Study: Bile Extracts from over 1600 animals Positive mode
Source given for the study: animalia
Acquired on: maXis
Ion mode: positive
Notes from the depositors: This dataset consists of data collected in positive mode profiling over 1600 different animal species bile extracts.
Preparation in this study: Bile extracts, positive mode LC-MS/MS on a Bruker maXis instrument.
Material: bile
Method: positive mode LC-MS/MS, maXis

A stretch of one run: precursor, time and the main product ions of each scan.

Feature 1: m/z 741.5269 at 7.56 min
strong (>30%): 349.2328 739.5148 741.5266
medium (5-30%): 184.0710 331.2215 335.2577 347.2185 365.3066 381.2916 383.3135 384.3127 395.3103 396.3157 431.2798

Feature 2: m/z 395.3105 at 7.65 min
strong (>30%): 395.3095
medium (5-30%): 100.0755 112.0730 115.0705 129.0999 132.0997 135.1125 322.3129 336.3206 377.3586 393.2722 393.3033
weak (<5%): 95.0844 121.0621

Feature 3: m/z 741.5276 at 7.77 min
strong (>30%): 741.5273
medium (5-30%): 333.2375 349.2330 431.2767
weak (<5%): 184.0714 209.1158 279.2295 334.2374 350.2404 415.2814 429.2959 432.2740 738.5145 739.5101

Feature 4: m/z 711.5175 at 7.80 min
strong (>30%): 319.2228 711.5173
medium (5-30%): 320.2282 415.2807 416.2885 709.4783
weak (<5%): 303.2249 317.2145 321.2294 421.2298 431.2579 433.2790 708.5471 709.4137

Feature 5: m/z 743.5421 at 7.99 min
strong (>30%): 184.0727 743.5431
medium (5-30%): 335.2510 421.2289 741.5134
weak (<5%): 185.0715 308.2633 333.2289 406.3027 431.2641 432.2761 433.3268 740.4630 740.5670

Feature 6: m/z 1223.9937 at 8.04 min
strong (>30%): 423.3208
medium (5-30%): 424.3245 441.3317 442.3355 823.6563
weak (<5%): 425.3275 824.6590

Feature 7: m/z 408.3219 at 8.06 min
strong (>30%): 408.3221
medium (5-30%): 184.0710 264.2666
weak (<5%): 95.0837 123.1128 129.0891 135.1157 146.1047 184.0418 313.2756 346.3108 357.2690 374.2873 406.3362

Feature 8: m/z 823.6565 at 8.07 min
strong (>30%): 184.0720 423.3210
medium (5-30%): 146.9801 421.2344 422.2330 424.3230 425.3199 441.3335 442.3337
weak (<5%): 321.1450 408.3211 421.3205 464.3453 639.4865

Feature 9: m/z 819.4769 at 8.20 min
strong (>30%): 184.0711 421.2307
medium (5-30%): 146.9807 185.0746 321.1414 422.2373
weak (<5%): 423.2322

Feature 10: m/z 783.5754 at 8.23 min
strong (>30%): 184.0720 393.2967
medium (5-30%): 146.9789 394.3002 413.2660
weak (<5%): 185.0766 414.2658

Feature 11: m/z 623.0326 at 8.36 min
strong (>30%): 477.9879 540.0072 558.0168 623.0316
medium (5-30%): 287.9503 289.9448 331.9537 351.9640 393.9706 413.9759 415.9755 455.9853 475.9951 541.0062

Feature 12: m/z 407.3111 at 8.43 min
strong (>30%): 407.3105
medium (5-30%): 184.0702 264.2613 319.2606
weak (<5%): 125.0003 201.1701 209.1311 265.2697 320.2319 320.2645 373.3174 374.3269 405.3159 405.3649

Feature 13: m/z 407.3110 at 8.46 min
strong (>30%): 184.0730 407.3052
medium (5-30%): 135.0020 264.2664 319.2539 405.3341 405.3786
weak (<5%): 124.9994 135.1158 184.0365 291.2086 320.2513 363.3302 374.3169

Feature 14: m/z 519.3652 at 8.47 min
strong (>30%): 225.1095
medium (5-30%): 124.0878 177.0142 184.0441 184.0710 225.0657 226.1114 299.0597 484.4431 516.4014 516.4402 517.3284 517.3951 517.5601

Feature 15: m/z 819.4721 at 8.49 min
strong (>30%): 184.0717 421.2292
medium (5-30%): 185.0742 321.1398 422.2337
weak (<5%): 146.9761 423.2368

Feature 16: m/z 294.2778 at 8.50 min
strong (>30%): 294.2780
medium (5-30%): 109.0652 121.0957 135.1175 292.2209
weak (<5%): 109.0969 148.1137 195.1107 239.2513

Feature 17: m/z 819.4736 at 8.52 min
strong (>30%): 184.0719 421.2303
medium (5-30%): 185.0760 321.1408 422.2336
weak (<5%): 146.9811

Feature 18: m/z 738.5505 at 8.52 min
strong (>30%): 738.5475
medium (5-30%): 184.0729
weak (<5%): 203.1825 264.2555 322.2467 327.2328 341.2624 421.2447 441.2989 484.3367 735.4716 735.5458 736.4771 736.5513

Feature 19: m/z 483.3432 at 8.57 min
strong (>30%): 468.3217 483.3428
medium (5-30%): 201.1017 217.0423 235.0587 243.0618 264.2679 265.2677 437.2745 437.3363 438.3422 467.3996 469.3268
weak (<5%): 468.4007

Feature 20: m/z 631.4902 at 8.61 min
strong (>30%): 333.2402 349.2350 629.4735 631.4840
medium (5-30%): 321.2446 331.2158 334.2498 335.1874 337.2366 347.2162 350.2348 421.2358 628.4445 628.4904

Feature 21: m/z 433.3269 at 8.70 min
strong (>30%): 433.3259
medium (5-30%): 98.9802 158.9622 162.0507 169.1666 371.2524 374.3449 400.3210 401.3271 402.3436 403.3014 404.3607 430.4496 431.2719

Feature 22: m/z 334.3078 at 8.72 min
strong (>30%): 334.3086
medium (5-30%): 124.0724 220.1910 264.2448 332.2749 332.3235
weak (<5%): 112.0878 138.0839 138.1209 163.1425 177.0009 194.1919

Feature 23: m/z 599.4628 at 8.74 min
strong (>30%): 319.2211 599.4634
medium (5-30%): 278.2831 279.2826 296.2972 299.2964 301.1920 315.1877 316.2042 317.1735 317.2068 320.2268 321.2336 597.4407

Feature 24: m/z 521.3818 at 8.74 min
strong (>30%): 433.3240 519.3846 519.4127 521.3796
medium (5-30%): 104.1067 121.0994 148.0038 184.0570 225.1088 262.2471 434.3236 502.4438 518.4231 519.4603

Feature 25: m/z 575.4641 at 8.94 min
strong (>30%): 290.2062 319.2220
medium (5-30%): 190.1214 268.2938 272.1928 273.2056 290.1412 291.2155 292.2177 293.2130 499.3909 572.4564 573.4129 573.4665

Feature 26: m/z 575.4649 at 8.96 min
strong (>30%): 268.3028 290.2097 319.2212 573.4811 575.4680
medium (5-30%): 272.1987 290.1392 291.2170 293.2103 320.2220 556.4850 572.4748 573.4088 573.4536

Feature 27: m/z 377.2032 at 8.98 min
strong (>30%): 146.9782 221.0467 277.1161 377.2011
medium (5-30%): 203.0453 321.1164 321.1469 322.1504 374.3400
weak (<5%): 121.0830 135.0013 141.0914 162.0434 278.1183

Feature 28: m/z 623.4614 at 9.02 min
strong (>30%): 341.2021 343.2172
medium (5-30%): 327.2208 342.2080 393.9701 421.2261 477.9896 540.0057 558.0059 558.4772 621.8981 623.4542
weak (<5%): 342.1644 344.2231

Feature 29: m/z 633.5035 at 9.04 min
strong (>30%): 349.2349 351.2494 631.4955 633.5081
medium (5-30%): 209.1104 335.2077 337.2381 350.2397 352.2517
weak (<5%): 226.9418 322.2433 336.2191 421.2153 630.5419

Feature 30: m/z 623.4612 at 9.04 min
strong (>30%): 341.2023 343.2182
medium (5-30%): 327.2192 331.9478 342.2076 344.2224 421.2324 475.9948 477.9910 540.0010 558.0089 558.4857 559.4879 623.4659
